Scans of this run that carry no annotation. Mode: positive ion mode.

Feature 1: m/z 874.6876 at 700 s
279.2363:32 381.3366:1000 382.3394:265 476.3235:28 580.4948:41 658.5714:71 676.5865:515 677.5912:243 678.5995:36 694.5978:898
694.6769:42 695.5999:332 696.6031:92 712.6082:335 713.6135:126 714.6127:41 820.6232:68 838.6367:63 839.6506:27 856.6481:382
857.6541:180 858.6545:40

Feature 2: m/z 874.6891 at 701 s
261.2289:29 278.2431:37 381.3356:1000 382.3401:238 658.5759:99 659.5843:28 676.5851:465 676.6568:33 677.5865:178 678.5906:38
694.5950:859 695.5976:420 696.5988:63 712.6079:322 713.6069:154 714.6138:30 820.6260:52 838.6396:32 839.6573:37 856.6495:387
857.6502:190 858.6411:37

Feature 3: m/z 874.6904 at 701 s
261.2215:35 381.3370:1000 382.3384:258 580.4999:49 596.4856:27 658.5735:57 659.5873:43 676.5865:483 677.5897:168 678.6016:28
694.5948:930 695.5999:342 696.6024:86 712.6039:357 713.6140:116 714.5988:29 820.6360:91 821.6385:35 838.6285:37 856.6501:339
857.6526:248 858.6442:27

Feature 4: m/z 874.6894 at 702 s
261.2219:30 381.3351:1000 381.3917:51 382.3399:252 658.5857:86 676.5845:546 677.5877:215 677.6440:35 694.5966:835 695.5975:375
696.6066:65 696.6200:63 712.6085:388 713.6107:187 714.6092:36 820.6287:58 821.6295:35 838.6375:73 839.6463:47 856.6484:493
857.6516:267 858.6690:37

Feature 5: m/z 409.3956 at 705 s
81.0690:192 95.0851:640 109.1003:872 121.0997:197 123.1159:313 135.1152:186 137.1326:1000 149.1317:351 150.1384:114 163.1480:499
179.1777:198 189.1641:143 191.1803:711 193.1966:111 203.1786:227 205.1938:461 206.2017:105 217.1949:154 219.2109:845 220.2124:157
259.2379:145 271.2433:192

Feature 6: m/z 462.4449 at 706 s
81.0698:625 85.0644:586 95.0850:708 109.1012:1000 121.1011:570 123.1167:913 135.1161:531 137.1324:739 149.1319:967 161.1328:460
163.1478:539 177.1638:733 189.1641:311 191.1807:469 203.1796:615 217.1946:414 235.2045:277 285.2564:400 415.3961:450 427.3921:998
428.3975:314 445.4017:590

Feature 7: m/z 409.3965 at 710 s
81.0695:135 95.0851:474 109.0998:488 123.1155:312 135.1166:216 137.1319:1000 149.1326:581 150.1384:127 163.1475:354 177.1616:173
179.1802:112 189.1614:117 191.1805:657 203.1807:240 205.1966:340 217.1955:189 219.2118:941 220.2149:104 229.1975:125 257.2291:143
259.2422:182 271.2436:134

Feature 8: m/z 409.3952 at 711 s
95.0844:510 109.0995:386 111.1164:184 121.1004:270 123.1162:218 135.1195:143 137.1313:1000 149.1306:476 163.1470:426 175.1494:129
177.1659:184 189.1647:159 191.1793:467 203.1833:146 205.1945:334 217.1995:210 219.2124:922 220.2147:249 231.2083:129 257.2252:115
259.2415:196 271.2430:142

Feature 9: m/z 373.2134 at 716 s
159.0813:58 161.0956:118 171.0770:42 189.0919:170 199.1131:85 201.1251:40 211.1146:81 213.1320:41 227.1452:66 249.1620:59
253.1220:80 265.1601:50 267.1768:123 268.2593:41 271.1302:39 277.1578:80 285.1850:81 295.1706:466 296.1716:100 313.1809:1000
314.1828:209 355.1920:57

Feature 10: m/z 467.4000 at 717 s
434.3017:38 465.3680:1000

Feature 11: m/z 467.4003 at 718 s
163.0754:53 189.1709:55 257.2266:50 433.2920:49 449.3677:54 465.3694:1000

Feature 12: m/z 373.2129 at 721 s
147.0788:69 159.0793:52 161.0968:114 163.1096:49 171.0795:43 187.1100:59 189.0901:191 199.1123:47 211.1135:47 225.1283:49
227.1462:83 253.1224:49 267.1744:165 271.1338:38 277.1597:62 285.1872:55 295.1698:610 296.1711:167 313.1805:1000 314.1829:265
337.1810:60 355.1893:53

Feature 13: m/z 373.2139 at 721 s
121.0654:39 159.0817:45 161.0943:119 163.1127:45 187.1107:55 189.0914:94 199.1129:61 201.1295:42 211.1130:62 225.1278:40
253.1228:65 267.1768:117 271.1308:55 277.1577:84 285.1845:96 295.1700:534 296.1747:97 313.1798:1000 314.1821:197 315.1884:36
337.1807:67 355.1951:59

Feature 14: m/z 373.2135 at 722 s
147.0838:49 159.0814:51 161.0964:102 163.1154:38 189.0895:158 199.1112:83 211.1134:31 225.1293:36 227.1465:51 253.1223:69
253.1480:33 267.1775:111 271.1325:55 277.1601:116 278.1586:32 283.1684:31 285.1876:74 295.1684:443 296.1707:124 313.1797:1000
314.1816:192 337.1809:40

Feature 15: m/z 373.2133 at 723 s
147.0826:50 159.0826:63 161.1019:69 163.1148:50 173.0940:45 189.0898:145 199.1097:73 201.1270:87 211.1154:106 227.1413:54
239.1149:48 253.1253:107 267.1777:157 271.1346:95 277.1563:58 285.1838:63 295.1676:459 296.1625:73 313.1802:1000 314.1819:288
337.1813:86 355.1905:88

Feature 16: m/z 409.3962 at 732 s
81.0690:142 95.0840:562 107.0861:114 109.1005:487 123.1168:504 135.1156:230 137.1325:930 149.1320:492 163.1479:478 175.1500:103
177.1645:202 189.1653:129 191.1786:785 193.1951:137 203.1799:293 205.1938:364 217.1956:230 219.2108:1000 220.2196:244 259.2443:244
271.2423:151 349.3066:105

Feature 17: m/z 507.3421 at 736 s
83.0200:125 89.0618:80 112.0420:79 191.1822:75 301.1635:87 309.2169:80 319.1895:165 378.1703:74 408.3376:86 427.3573:106
445.8401:78 465.3693:111 466.3997:93 474.4103:81 489.3098:291 489.4130:1000 490.3096:101 490.4187:168 491.3125:105 491.4256:97
505.2842:88 505.3352:134

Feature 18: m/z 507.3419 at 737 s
410.3904:150 425.3724:265 429.3653:126 443.3843:140 465.3849:172 471.3981:139 489.3179:791 489.4186:1000 490.3190:310 490.4160:433
491.3233:173 491.4253:216

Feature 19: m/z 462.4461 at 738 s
95.0848:174 109.1013:234 121.1000:139 123.1160:184 135.1165:305 137.1322:292 149.1320:256 161.1327:133 163.1483:202 177.1638:191
189.1639:110 191.1796:506 203.1803:142 217.1947:137 229.1948:131 231.2113:137 259.2418:144 409.3827:1000 410.3862:341 425.3766:135
427.3927:386 444.4179:112

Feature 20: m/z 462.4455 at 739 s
81.0696:112 95.0841:159 109.1008:198 121.0998:108 123.1161:207 135.1168:254 137.1319:228 149.1322:242 163.1476:178 177.1634:183
189.1643:147 191.1796:513 203.1807:129 217.1946:163 231.2117:114 259.2422:171 409.3817:1000 410.3859:282 425.3771:140 427.3914:406
428.3951:129 444.4173:117

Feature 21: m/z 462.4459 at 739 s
95.0847:179 109.1001:248 121.1005:166 123.1161:192 135.1161:317 137.1327:283 149.1319:290 161.1333:165 163.1470:249 177.1639:244
189.1629:180 191.1796:504 203.1819:139 217.1942:155 229.1951:138 259.2420:140 409.3819:1000 410.3848:285 425.3771:155 427.3914:485
428.3960:152 444.4180:134

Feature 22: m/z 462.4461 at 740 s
95.0857:247 109.1001:237 121.1007:177 123.1165:225 135.1167:316 137.1318:291 149.1325:297 163.1475:260 175.1488:122 177.1628:256
189.1625:180 191.1795:575 203.1805:141 217.1936:164 229.1941:153 231.2102:141 259.2422:184 409.3805:1000 410.3853:383 425.3785:165
427.3909:451 428.3948:165

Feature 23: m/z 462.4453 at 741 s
95.0841:166 109.0996:268 123.1158:272 135.1167:275 137.1315:263 149.1319:350 163.1474:208 177.1637:280 189.1634:187 191.1785:687
203.1769:214 217.1930:164 229.1954:143 247.2067:130 259.2407:203 409.3822:1000 410.3828:299 425.3735:240 427.3925:617 428.3942:155
444.4063:137 445.4038:167

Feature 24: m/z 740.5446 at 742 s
306.2791:1000 307.2814:210 337.2731:765 338.2758:182

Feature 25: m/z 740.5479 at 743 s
168.0380:30 306.2791:1000 307.2813:216 337.2741:853 338.2774:161

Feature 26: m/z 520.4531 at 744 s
121.1009:51 123.1165:103 127.1102:73 143.1060:56 149.1309:76 189.1651:114 191.1794:827 192.1836:129 203.1802:136 205.1969:131
217.1943:188 221.1899:52 233.1906:105 251.2034:53 407.3670:144 425.3779:1000 426.3814:384 427.3826:77 443.3883:757 444.3926:270
467.3864:50 485.4002:97

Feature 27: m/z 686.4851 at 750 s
107.0465:21 149.0600:35 163.1103:24 205.1238:25 219.1747:79 279.1230:350 280.1261:48 335.1855:84 391.2480:27 445.1864:1000
446.1891:240 447.1831:30 501.2468:393 502.2501:133 503.2553:26 557.3103:177 558.3152:67

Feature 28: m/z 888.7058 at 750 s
261.2216:34 278.2480:32 395.3517:1000 396.3537:310 397.3591:32 594.4991:31 672.5911:83 673.5972:42 690.6012:406 691.6035:191
692.6108:37 708.6109:674 708.7007:28 709.6154:292 710.6205:78 726.6182:190 727.6187:110 816.6412:29 834.6481:29 852.6514:46
870.6660:246 871.6716:152

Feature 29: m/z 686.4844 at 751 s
107.0494:29 149.0598:42 205.1230:22 219.1745:97 279.1234:373 280.1237:70 335.1873:112 445.1856:1000 446.1913:275 447.1917:40
501.2486:501 502.2511:205 557.3108:269 558.3160:81 559.3135:22

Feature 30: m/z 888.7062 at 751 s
261.2221:34 278.2508:28 367.3588:29 395.3518:1000 396.3544:288 409.3671:35 672.5951:76 673.5904:35 690.6019:411 691.6024:182
692.5969:34 708.6110:662 709.6144:328 710.6224:39 726.6187:225 727.6285:98 834.6506:43 835.6346:30 852.6673:27 870.6633:264
871.6693:98 872.6756:34

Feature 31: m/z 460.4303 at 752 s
95.0856:102 109.1006:136 127.1110:128 137.1308:70 149.1316:120 163.1493:81 181.0492:285 191.1799:400 199.0609:88 203.1802:177
207.1774:75 217.1953:108 221.1911:73 235.2067:76 247.2053:181 255.1217:398 256.1252:125 407.3659:112 425.3769:1000 426.3806:329
443.3885:205 444.3875:70

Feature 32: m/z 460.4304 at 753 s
95.0849:107 109.1012:131 123.1168:87 127.1132:92 137.1317:68 147.1162:68 149.1312:68 181.0475:159 187.1472:66 191.1778:361
192.1839:66 203.1802:112 221.1865:82 229.1919:131 233.1937:98 247.2045:137 255.1227:296 407.3652:70 425.3788:1000 426.3807:352
443.3875:429 444.3889:118

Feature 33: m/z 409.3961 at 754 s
95.0845:485 109.1003:732 121.1029:171 123.1157:385 135.1153:121 137.1321:634 149.1341:687 163.1483:508 177.1642:154 179.1790:118
189.1639:170 191.1801:655 192.1830:113 203.1799:277 205.1938:385 217.1974:249 219.2108:1000 220.2139:121 231.2111:147 257.2289:113
259.2422:136 271.2415:149

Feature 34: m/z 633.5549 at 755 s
95.0851:79 109.0998:41 123.1175:76 137.1313:41 149.0931:26 149.1346:53 163.1453:40 167.1077:81 179.1825:24 191.1768:129
203.1815:31 205.1926:58 211.0947:57 219.2075:46 231.2107:31 257.2274:81 259.2485:142 271.1280:40 271.2394:48 295.1706:41
409.3839:1000 410.3878:158

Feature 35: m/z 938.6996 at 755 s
261.2228:35 740.5924:161 741.5988:92 742.5947:48 758.6042:1000 758.7398:23 759.6091:495 760.6038:329 761.6065:79 920.6572:111
921.6737:50 922.6445:22

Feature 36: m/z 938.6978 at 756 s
261.2207:29 279.2356:22 740.5928:183 741.5930:77 742.5900:51 758.6037:1000 759.6075:493 760.6041:349 761.6093:93 920.6561:127
921.6638:66 922.6631:48

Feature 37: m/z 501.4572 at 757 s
81.0693:31 88.0742:25 95.0865:36 123.1188:35 151.1473:24 163.1482:37 191.1819:36 223.0947:145 241.1078:1000 242.1100:91
283.2374:23 353.2343:56 354.2453:25 371.2358:42 423.3831:29 425.3755:78 426.3727:26 443.3932:31 465.3717:292 466.3689:94
483.3656:198 484.3733:72

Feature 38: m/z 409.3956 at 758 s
95.0850:537 109.1001:589 121.0995:106 123.1160:370 135.1157:259 137.1321:769 149.1318:524 163.1476:563 177.1640:182 179.1792:98
189.1660:150 191.1794:575 203.1786:204 205.1958:468 217.1958:195 219.2098:1000 219.2409:85 220.2122:127 231.2096:145 259.2434:187
271.2428:102 285.2587:91

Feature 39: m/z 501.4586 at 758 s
109.1016:113 113.0948:65 137.1306:107 147.1173:66 150.1369:112 177.1622:74 189.1632:78 203.1812:75 207.1731:70 223.0999:153
241.1073:1000 242.1097:149 353.2390:74 424.3597:64 425.3725:230 426.3896:72 443.3876:222 464.3645:122 465.3703:956 466.3731:173
483.3647:204 484.3712:119

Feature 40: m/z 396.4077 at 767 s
83.0857:31 95.0839:21 97.0985:23 100.0750:21 111.1148:22 135.1191:26 142.1222:86 149.1328:27 212.2041:21 226.2138:21
268.2654:20 303.3074:48 321.3148:167 338.3417:1000 339.3428:116

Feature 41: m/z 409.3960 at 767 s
81.0688:134 95.0854:329 109.1004:466 121.1012:126 123.1163:304 135.1160:206 137.1317:409 149.1342:395 163.1479:467 177.1618:139
179.1796:95 189.1640:92 191.1790:589 203.1788:138 205.1965:494 217.1948:162 219.2101:1000 220.2122:167 229.1930:117 231.2114:132
259.2407:109 271.2432:177

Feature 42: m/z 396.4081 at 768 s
97.1000:23 109.1017:24 111.1170:24 114.0927:21 128.1072:28 135.1163:21 142.1224:31 149.1327:22 303.3040:52 321.3146:164
322.3194:24 338.3418:1000 339.3446:155

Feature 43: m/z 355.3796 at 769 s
83.0847:37 95.0845:34 97.1007:61 100.0751:26 109.1005:28 111.1163:42 114.0906:38 121.1014:26 135.1170:43 142.1229:30
149.1318:38 156.1382:28 184.1708:26 198.1861:33 212.2013:27 226.2177:30 303.3040:99 321.3154:236 322.3176:52 338.3422:1000
339.3449:287 340.3485:33

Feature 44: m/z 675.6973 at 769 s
97.1004:23 111.1162:21 303.3053:46 321.3150:134 322.3184:37 338.3427:1000 339.3448:292 340.3498:29

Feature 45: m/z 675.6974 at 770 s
97.1004:20 303.3048:38 321.3158:116 322.3188:28 338.3432:1000 339.3453:234 340.3485:26

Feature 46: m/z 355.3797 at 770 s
83.0847:36 95.0844:36 97.1005:61 100.0753:27 109.1000:36 111.1162:41 114.0912:40 121.1011:27 125.0959:26 128.1068:32
135.1163:34 142.1231:30 149.1324:33 156.1381:30 184.1697:31 303.3049:117 304.3084:26 321.3154:233 322.3183:66 338.3427:1000
339.3452:302 340.3491:26

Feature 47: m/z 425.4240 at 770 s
88.0751:1000 89.0777:48 109.1011:21 133.1012:22 147.1141:22 191.1793:102 203.1789:28 217.1962:46

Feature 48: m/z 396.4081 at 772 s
83.0849:22 97.1010:28 135.1160:25 303.3055:55 321.3163:165 338.3424:1000 339.3448:136

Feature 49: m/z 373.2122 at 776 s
83.0474:42 137.0972:59 147.0781:55 149.0929:48 159.0814:75 161.0963:149 163.1096:51 173.0971:78 189.0915:156 199.1119:61
201.1241:43 211.1124:51 227.1411:44 241.1241:43 253.1210:96 267.1759:94 285.1825:43 295.1707:473 296.1745:98 313.1789:1000
314.1817:194 355.1978:50

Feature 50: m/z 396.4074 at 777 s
95.0836:33 114.1001:21 170.1508:25 303.3058:46 321.3147:119 337.2701:113 338.3415:1000 339.3461:165 379.2511:22

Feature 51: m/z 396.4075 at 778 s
97.1024:22 107.0827:20 128.1074:25 195.1325:21 268.2613:26 282.2829:33 321.3147:164 337.2700:337 338.2707:34 338.3431:1000
339.3437:221 379.2556:33 379.2858:22 379.3265:26 394.3037:24

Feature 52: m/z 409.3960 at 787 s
95.0852:631 109.0997:585 121.1008:218 123.1169:490 135.1152:211 137.1326:661 149.1313:679 161.1308:133 163.1482:555 175.1522:151
189.1628:146 191.1802:976 192.1846:144 203.1801:200 205.1964:479 217.1945:193 219.2113:1000 220.2135:249 235.1483:133 259.2405:198
347.2914:246 407.3669:179

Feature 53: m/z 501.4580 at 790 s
109.1013:190 121.0998:153 135.1141:107 147.1125:95 149.1325:175 161.1316:81 163.1465:100 175.1491:104 177.1638:380 187.1508:74
189.1635:115 191.1809:221 192.1821:80 203.1790:82 217.1962:136 229.1955:119 231.2151:276 247.2041:78 285.2608:149 407.3647:396
425.3792:1000 426.3821:258

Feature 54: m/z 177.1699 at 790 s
81.0720:448 89.9366:110 95.0825:157 105.0672:59 107.0840:826 116.9707:58 117.9596:101 121.0999:1000 122.0997:67 123.1122:91
125.1009:67 131.0852:91 135.1183:152 148.0813:66 149.0699:95 154.1413:70

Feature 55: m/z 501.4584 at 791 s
109.1014:116 119.0804:59 121.1012:101 135.1145:165 149.1321:101 153.1270:66 163.1510:223 173.1343:66 175.1520:236 177.1635:500
189.1632:76 191.1793:193 193.1606:84 203.1801:78 215.1858:59 217.1949:102 231.2087:194 285.2531:126 407.3650:370 425.3798:1000
426.3815:186 443.3869:174

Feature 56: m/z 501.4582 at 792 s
88.0748:43 109.0997:111 119.0860:72 121.0978:69 123.1161:112 133.1018:59 135.1197:158 137.1385:81 149.1318:268 163.1504:71
175.1480:110 177.1651:318 187.1465:41 191.1810:171 217.1936:68 231.2117:210 247.2037:102 283.2405:72 407.3660:228 408.3711:50
425.3756:1000 426.3798:243

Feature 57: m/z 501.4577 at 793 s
109.1010:76 121.0983:161 133.1048:100 135.1161:104 161.1352:67 163.1443:107 177.1634:220 179.1673:75 187.1469:61 189.1627:82
191.1838:206 203.1782:93 205.1945:66 217.2064:160 231.2154:87 245.2250:56 285.2558:137 407.3649:200 423.3657:55 425.3792:1000
426.3825:183 443.3885:78

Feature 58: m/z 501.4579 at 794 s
109.1005:181 123.1166:109 127.1123:86 137.1312:160 149.1301:319 163.1516:235 177.1608:239 179.1812:104 191.1823:140 203.1773:97
207.1734:117 217.1973:195 229.2006:81 285.2564:181 287.0005:76 329.2841:88 407.3607:310 407.4138:132 425.3767:1000 426.3830:367
467.4052:96 489.4178:84

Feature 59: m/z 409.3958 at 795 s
81.0693:97 95.0846:283 109.1008:1000 123.1169:241 127.1089:86 135.1156:136 137.1329:404 149.1326:319 163.1476:378 177.1650:122
179.1802:111 189.1634:106 191.1804:607 192.1838:106 203.1807:170 205.1956:233 217.1976:183 219.2113:943 220.2144:132 231.2102:152
259.2389:78 271.2414:88

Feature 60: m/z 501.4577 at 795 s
95.0851:301 119.0843:154 120.0914:147 121.0978:138 123.1153:299 149.1354:186 168.0814:138 177.1630:640 187.1466:278 189.1619:170
215.1794:229 217.1945:301 309.2624:138 407.3745:491 422.3239:206 423.3698:177 425.3769:1000 426.3694:170 426.3994:181 443.2832:249
464.3804:181 485.3919:177

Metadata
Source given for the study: eudicotyledons
Acquired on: Maxis II q-TOF
Preparation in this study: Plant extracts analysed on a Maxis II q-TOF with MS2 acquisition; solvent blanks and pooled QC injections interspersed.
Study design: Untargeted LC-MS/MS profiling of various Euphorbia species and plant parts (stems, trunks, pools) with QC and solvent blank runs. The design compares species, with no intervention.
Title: Various plant parts
Keywords: Euphorbia, LC-MS
